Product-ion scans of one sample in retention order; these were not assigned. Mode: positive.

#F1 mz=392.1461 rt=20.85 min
122.0347; 22 / 136.0528; 21 / 159.0519; 15 / 166.0947; 21 / 226.0867; 24 / 242.0782; 12 / 254.0818; 20 / 255.1194; 66 / 256.1010; 75 / 269.1063; 20 / 283.1203; 89 / 284.1292; 41 / 285.1320; 12 / 297.1317; 13 / 299.1143; 100 / 300.1175; 20 / 335.0649; 24 / 364.1099; 18

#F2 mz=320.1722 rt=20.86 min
100.0460; 100 / 100.8744; 3 / 100.9521; 9 / 101.0435; 22 / 110.0550; 3 / 125.0623; 12 / 130.8754; 34 / 130.9730; 3 / 171.1114; 16 / 179.0751; 17 / 190.0990; 7 / 202.9090; 15 / 203.9694; 5 / 222.8905; 3 / 255.1501; 5

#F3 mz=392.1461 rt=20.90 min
136.0485; 25 / 166.0959; 44 / 226.0850; 17 / 227.0916; 23 / 240.0979; 18 / 241.0822; 16 / 254.0839; 40 / 255.1189; 56 / 256.1009; 88 / 257.0962; 20 / 269.1061; 17 / 270.1037; 21 / 283.1205; 100 / 284.1248; 41 / 299.1144; 95 / 300.1151; 36 / 335.0682; 24 / 348.0764; 19

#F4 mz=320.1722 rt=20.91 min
100.0453; 100 / 101.0477; 14 / 109.1029; 30 / 112.0094; 6 / 115.8688; 7 / 125.0599; 63 / 136.0616; 22 / 136.0905; 11 / 140.9594; 7 / 185.0464; 14 / 202.9206; 32 / 203.0658; 22 / 235.2247; 9 / 244.9942; 41 / 245.0647; 6 / 258.8254; 43 / 278.7413; 15 / 295.9847; 15

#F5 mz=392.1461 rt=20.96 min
100.0442; 13 / 112.0691; 10 / 136.0560; 31 / 166.0980; 16 / 226.0875; 15 / 239.1245; 14 / 241.0744; 13 / 254.0771; 55 / 255.1221; 56 / 256.1027; 71 / 257.0949; 17 / 269.1010; 21 / 283.1178; 100 / 284.1297; 47 / 285.1260; 31 / 299.1147; 79 / 300.1188; 15 / 335.0669; 15

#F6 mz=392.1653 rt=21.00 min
100.0470; 25 / 121.0716; 34 / 136.0475; 23 / 166.0995; 35 / 174.0617; 17 / 212.0704; 30 / 241.0886; 14 / 253.0645; 14 / 254.0817; 30 / 255.1251; 54 / 256.0941; 51 / 269.1072; 23 / 283.1166; 40 / 284.1276; 78 / 299.1147; 100 / 300.1189; 37 / 318.0339; 15 / 348.0786; 14

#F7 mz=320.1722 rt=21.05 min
100.0507; 100 / 124.9894; 14 / 125.0529; 5 / 125.0807; 4 / 128.9392; 7 / 143.0268; 13 / 152.9066; 49 / 153.0542; 3 / 159.9139; 8 / 184.8955; 16 / 186.9503; 5 / 206.1132; 8 / 212.1803; 7 / 214.8647; 11 / 220.9189; 11 / 222.8691; 22 / 256.8987; 3 / 288.1281; 3

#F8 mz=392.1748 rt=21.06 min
100.0468; 40 / 106.0719; 58 / 142.0592; 43 / 166.0950; 61 / 168.0621; 40 / 188.0473; 35 / 200.0779; 34 / 242.0785; 88 / 254.0903; 51 / 255.1317; 58 / 256.1077; 73 / 269.1130; 30 / 281.1027; 30 / 283.1205; 46 / 284.1237; 57 / 297.1361; 34 / 299.1142; 100 / 364.1035; 31

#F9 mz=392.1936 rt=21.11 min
100.0494; 50 / 123.0459; 19 / 136.0495; 100 / 204.0661; 18 / 239.0462; 23 / 241.0659; 18 / 243.1169; 24 / 254.0733; 18 / 255.1137; 40 / 256.0950; 72 / 268.0910; 24 / 269.0986; 22 / 270.0948; 31 / 283.1240; 63 / 284.1198; 18 / 298.1287; 18 / 299.1280; 27 / 335.0625; 23

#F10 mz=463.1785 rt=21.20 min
121.0743; 9 / 170.0529; 3 / 186.0615; 5 / 197.1283; 12 / 238.1004; 7 / 239.1268; 6 / 254.0810; 8 / 255.1308; 15 / 282.1230; 4 / 283.1194; 100 / 284.1143; 7 / 293.1344; 8 / 296.1267; 9 / 299.1242; 8 / 311.1745; 4 / 312.1560; 3 / 327.1462; 5 / 393.1360; 4

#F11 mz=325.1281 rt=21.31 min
107.0519; 74 / 113.1330; 12 / 120.8478; 13 / 121.0891; 74 / 123.0016; 20 / 126.8411; 15 / 128.9691; 20 / 145.0181; 12 / 147.1089; 55 / 149.9340; 13 / 178.9548; 100 / 178.9986; 35 / 188.9833; 47 / 196.0843; 13 / 202.9090; 61 / 214.0659; 19 / 220.9150; 47 / 235.8142; 13

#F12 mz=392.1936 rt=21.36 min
100.0462; 100 / 147.9985; 16 / 205.0818; 19 / 210.9511; 21 / 222.0749; 25 / 222.1232; 9 / 238.1039; 6 / 241.1417; 13 / 254.0741; 17 / 255.1314; 12 / 255.2026; 9 / 256.0885; 14 / 270.0762; 7 / 274.8436; 8 / 284.1283; 15 / 285.7830; 13 / 286.7983; 6 / 299.1250; 6

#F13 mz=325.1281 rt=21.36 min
129.0659; 18 / 138.9595; 27 / 139.0965; 8 / 145.0974; 47 / 147.0084; 85 / 149.9204; 46 / 155.9953; 20 / 167.0725; 100 / 170.9286; 13 / 175.0739; 29 / 176.8828; 22 / 177.9088; 24 / 200.8010; 29 / 201.0885; 13 / 202.9033; 77 / 202.9490; 13 / 252.1781; 54 / 282.8893; 40

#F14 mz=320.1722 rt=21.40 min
100.0063; 20 / 100.0489; 100 / 100.1014; 5 / 125.0615; 34 / 127.0346; 6 / 132.9025; 16 / 134.0927; 35 / 134.1380; 4 / 138.8411; 4 / 140.9089; 9 / 145.0941; 6 / 145.1388; 4 / 202.9157; 8 / 204.7975; 9 / 224.0081; 19 / 228.8952; 24 / 248.7436; 5 / 276.8380; 8

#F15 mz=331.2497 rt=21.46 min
105.0726; 13 / 107.0838; 100 / 107.1330; 9 / 109.1047; 52 / 113.8898; 9 / 117.0639; 17 / 118.0851; 32 / 119.0849; 29 / 121.0272; 14 / 121.1004; 9 / 123.0714; 25 / 135.1189; 8 / 146.1037; 16 / 152.9027; 9 / 176.9637; 9 / 212.8733; 28 / 254.8346; 10 / 271.1581; 9

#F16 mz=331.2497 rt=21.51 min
105.0691; 80 / 107.0874; 78 / 108.0418; 46 / 109.0993; 51 / 111.0394; 30 / 118.0731; 20 / 119.0844; 56 / 121.1012; 44 / 129.0636; 17 / 131.0841; 100 / 135.1166; 25 / 142.0800; 42 / 143.0872; 30 / 145.1037; 17 / 149.1291; 40 / 150.1331; 38 / 161.1283; 32 / 232.8572; 24

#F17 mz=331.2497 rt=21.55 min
101.0928; 5 / 105.0722; 100 / 107.0865; 68 / 109.0651; 16 / 109.1022; 8 / 119.0849; 25 / 121.1014; 42 / 130.0726; 15 / 131.0856; 14 / 132.8658; 19 / 133.1008; 16 / 135.1107; 24 / 152.9061; 24 / 162.0531; 5 / 199.1559; 6 / 214.8609; 11 / 232.8708; 10 / 292.0324; 5

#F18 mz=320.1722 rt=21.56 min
100.0476; 100 / 101.0464; 12 / 102.9138; 8 / 104.0586; 21 / 123.0811; 20 / 125.0615; 9 / 127.0477; 7 / 138.8754; 6 / 138.9041; 5 / 140.9625; 5 / 142.9321; 14 / 150.9611; 16 / 153.1103; 20 / 154.0148; 40 / 161.0601; 15 / 182.9379; 27 / 288.9784; 24 / 295.0488; 5

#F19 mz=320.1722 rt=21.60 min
100.0496; 100 / 101.0625; 9 / 109.0272; 57 / 124.1163; 23 / 144.1369; 5 / 157.0678; 27 / 157.1358; 5 / 161.1479; 6 / 164.0515; 8 / 177.8458; 5 / 189.0808; 17 / 202.1535; 11 / 202.9028; 17 / 209.0287; 5 / 209.8761; 8 / 231.9058; 9 / 258.1307; 50 / 261.1184; 5

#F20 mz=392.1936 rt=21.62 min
100.0490; 100 / 124.9380; 25 / 137.0856; 44 / 150.0537; 48 / 171.0419; 30 / 173.9900; 14 / 204.8758; 10 / 226.0829; 32 / 235.0400; 19 / 235.0782; 9 / 254.0832; 30 / 255.1407; 37 / 256.1013; 9 / 272.8498; 31 / 284.1147; 75 / 286.2765; 72 / 295.1214; 48 / 295.1857; 19

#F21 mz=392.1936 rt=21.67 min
100.0461; 100 / 101.0470; 28 / 101.0750; 14 / 113.9707; 16 / 125.0601; 15 / 142.0548; 11 / 150.0657; 11 / 157.0671; 23 / 168.0869; 33 / 171.0560; 13 / 176.0700; 35 / 230.8238; 22 / 247.0354; 30 / 269.0988; 13 / 276.8639; 9 / 286.8005; 13 / 298.8751; 58 / 332.1977; 16

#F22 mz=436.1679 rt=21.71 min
166.0985; 9 / 213.0737; 4 / 226.0874; 5 / 240.0941; 4 / 254.0832; 16 / 255.1214; 23 / 256.1053; 9 / 269.1012; 4 / 269.1396; 5 / 282.1104; 6 / 283.1198; 100 / 284.1251; 22 / 296.1284; 4 / 299.1164; 25 / 300.1153; 8 / 311.1534; 9 / 365.0960; 15 / 366.0923; 4

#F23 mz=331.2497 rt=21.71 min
103.0555; 24 / 104.0299; 11 / 105.0696; 100 / 107.0874; 50 / 108.0872; 18 / 109.0982; 32 / 117.0720; 39 / 119.0862; 52 / 121.1008; 60 / 122.1050; 13 / 123.0762; 16 / 129.8724; 19 / 131.0840; 17 / 133.1009; 14 / 149.1281; 21 / 150.1315; 17 / 151.1107; 15 / 152.9040; 19

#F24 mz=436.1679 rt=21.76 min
166.0959; 7 / 253.0736; 5 / 254.0835; 17 / 255.1219; 26 / 256.1025; 13 / 267.1107; 6 / 269.1097; 4 / 278.1148; 8 / 282.1212; 5 / 283.1207; 100 / 284.1245; 29 / 296.1278; 4 / 299.1143; 35 / 300.1165; 5 / 311.1503; 11 / 365.0928; 23 / 366.0962; 7 / 393.1185; 6

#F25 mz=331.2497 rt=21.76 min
104.0551; 14 / 105.0704; 48 / 105.1044; 9 / 106.0738; 38 / 107.0850; 100 / 108.0862; 16 / 109.1018; 89 / 117.1011; 12 / 119.0826; 38 / 121.1029; 65 / 122.1026; 12 / 124.8753; 16 / 135.1130; 14 / 136.0786; 11 / 143.0859; 25 / 145.1002; 14 / 214.8649; 20 / 256.8359; 9

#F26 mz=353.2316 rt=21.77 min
110.0720; 76 / 129.0700; 23 / 142.0865; 25 / 143.0733; 31 / 148.8960; 22 / 150.9819; 37 / 153.0655; 100 / 164.8743; 25 / 182.0605; 19 / 185.0749; 59 / 188.8556; 25 / 193.0798; 19 / 197.0792; 38 / 202.9079; 52 / 219.0862; 21 / 228.1073; 18 / 257.1803; 17 / 265.2238; 45

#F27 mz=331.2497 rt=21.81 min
105.0687; 61 / 107.0839; 100 / 109.1007; 52 / 109.1277; 16 / 117.0667; 45 / 118.9370; 42 / 119.0868; 45 / 121.1011; 65 / 122.1044; 14 / 123.0781; 14 / 127.0503; 19 / 128.0652; 13 / 133.1010; 52 / 147.1114; 37 / 156.8805; 15 / 161.1357; 18 / 235.1631; 50 / 278.7472; 12

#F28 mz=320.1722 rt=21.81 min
100.0475; 100 / 100.9005; 12 / 101.1308; 14 / 117.9298; 29 / 120.0758; 20 / 120.1003; 8 / 122.9506; 7 / 125.0611; 19 / 143.0301; 8 / 144.9664; 13 / 150.9037; 19 / 172.9349; 44 / 179.0910; 27 / 198.9356; 16 / 202.9061; 14 / 215.8712; 10 / 220.9245; 34 / 248.9965; 12

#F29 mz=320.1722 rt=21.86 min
100.0477; 100 / 100.9324; 9 / 115.0243; 18 / 115.0488; 6 / 121.9921; 21 / 150.9558; 35 / 172.9096; 30 / 194.8743; 54 / 198.9284; 82 / 202.9072; 18 / 220.9158; 46 / 221.9198; 38 / 231.8634; 7 / 241.0827; 22 / 247.1931; 6 / 279.7941; 15 / 280.8575; 6 / 313.3176; 6

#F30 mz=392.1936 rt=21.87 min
100.0452; 100 / 125.0675; 8 / 129.0644; 37 / 129.1093; 12 / 132.0057; 44 / 159.8634; 12 / 164.1116; 42 / 164.1778; 13 / 168.9731; 33 / 235.9566; 51 / 260.8970; 8 / 269.8929; 19 / 294.8423; 11 / 312.0433; 11 / 327.8480; 8 / 335.0691; 63 / 337.1511; 9 / 348.1019; 9

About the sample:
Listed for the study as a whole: mouse, rat, dog, Homo sapiens
MS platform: 6530 QTOF
This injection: time: 4 hours; material: liver microsomes
Title: sildenafil 5 species in vitro 4 hours data.
Repository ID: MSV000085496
